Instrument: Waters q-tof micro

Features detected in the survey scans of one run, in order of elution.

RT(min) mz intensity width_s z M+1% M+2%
4.48 771.593 1.4e3 1 - - -
4.48 755.531 2.2e3 2 - - -
4.48 692.502 2.0e3 2 - - -
4.48 725.524 1.7e3 1 - - -
4.48 864.571 1.4e3 5 - - -
4.48 724.559 3.6e3 2 - - -
4.48 848.552 3.2e3 5 - - -
4.48 613.556 2.8e3 3 - - -
4.48 627.536 1.9e3 5 - - -
4.49 758.497 2.8e3 3 - - -
4.49 738.517 7.0e3 2 - - -
4.49 814.618 3.2e3 2 - - -
4.49 873.578 1.6e3 2 - - -
4.49 556.532 3.2e3 3 - - -
4.49 602.518 2.0e3 3 - - -
4.49 844.582 1.9e3 3 - - -
4.51 698.512 5.0e3 3 1 44 -
4.51 736.525 1.9e3 2 1 60 -
4.51 601.520 6.8e3 5 1 50 -
4.51 764.524 6.3e3 5 1 50 -
4.52 747.010 9.1e3 2 - - -
4.52 784.511 4.6e3 4 - - -
4.52 704.558 5.1e3 3 - - -
4.52 730.573 2.9e3 2 - - -
4.52 756.569 2.6e3 3 - - -
4.52 804.623 2.0e3 3 - - -
4.52 786.515 1.6e3 4 - - -
4.52 1154.839 1.5e3 2 - - -
4.52 730.586 2.5e3 5 - - -
4.52 728.524 1.7e3 4 - - -
4.52 630.572 1.4e3 2 - - -
4.52 538.542 1.3e3 1 - - -
4.53 546.486 5.7e3 2 1 41 -
4.53 488.482 3.6e3 2 1 38 -
4.53 785.515 2.3e3 2 - - -
4.53 812.529 2.1e3 6 - - -
4.53 1069.983 1.4e3 2 1 87 -
4.53 756.594 2.9e3 3 - - -
4.54 625.520 7.0e3 3 1 46 -
4.54 740.549 5.2e3 2 - - -
4.54 738.535 2.2e3 5 - - -
4.54 783.580 1.7e3 2 - - -
4.54 591.537 6.1e3 3 1 46 12
4.54 807.613 3.1e3 3 - - -
4.54 730.522 3.0e3 2 - - -
4.54 690.534 3.0e3 2 - - -
4.55 804.593 6.5e3 2 1 38 -
4.55 755.545 5.3e3 3 1 49 -
4.55 842.603 3.2e3 3 1 46 -
4.55 736.531 2.4e3 3 - - -
4.55 806.557 1.1e4 4 1 60 -
4.55 782.555 2.6e3 3 - - -
4.56 933.625 5.8e3 3 - - -
4.56 726.563 1.5e3 2 - - -
4.57 768.870 8.9e3 2 - - -
4.57 769.038 2.3e3 1 - - -
4.57 730.564 1.5e3 2 - - -
4.57 937.577 3.1e3 3 1 49 -
4.57 532.508 2.4e3 3 1 44 -
4.57 932.624 9.8e3 3 - - -
4.57 814.550 5.5e3 6 - - -
4.57 704.517 2.4e3 1 1 52 -
4.57 934.634 2.2e3 3 - - -
4.57 782.608 1.6e3 3 - - -
4.58 844.582 2.3e3 2 - - -
4.58 651.534 1.6e3 6 - - -
4.58 837.537 1.6e3 2 - - -
4.58 617.545 1.5e3 3 - - -
4.59 756.534 6.0e3 3 1 42 -
4.59 848.555 3.9e3 2 1 59 -
4.59 718.855 2.2e3 1 - - -
4.59 882.597 2.0e3 2 - - -
4.59 845.585 1.8e3 2 - - -
4.59 718.820 1.7e3 2 - - -
4.59 874.561 1.4e3 2 - - -
4.59 764.542 3.6e3 4 - - -
4.59 823.604 3.3e3 3 - - -
4.59 815.555 2.4e3 5 - - -
4.59 912.574 2.0e3 1 - - -
4.59 882.589 1.9e3 2 - - -
4.59 540.535 9.4e3 3 1 33 -
4.59 522.598 2.4e3 2 - - -
4.60 722.585 3.6e3 3 - - -
4.60 911.565 4.1e3 3 1 54 -
4.60 873.572 1.6e3 2 - - -
4.60 844.612 2.7e3 2 - - -
4.60 603.531 1.4e3 5 - - -
4.61 749.528 1.7e3 2 - - -
4.61 775.544 1.4e3 3 - - -
4.61 907.612 6.8e3 3 1 35 -
4.61 773.519 5.8e3 5 - - -
4.61 819.600 4.5e3 3 - - -
4.61 764.559 2.9e3 2 - - -
4.61 764.514 2.1e3 4 - - -
4.62 789.533 2.2e3 3 - - -
4.62 730.552 2.2e3 2 - - -
4.62 510.298 7.8e3 3 1 31 -
4.62 717.530 4.9e3 2 - - -
4.62 627.536 3.7e3 6 - - -
4.62 789.512 1.9e3 3 - - -
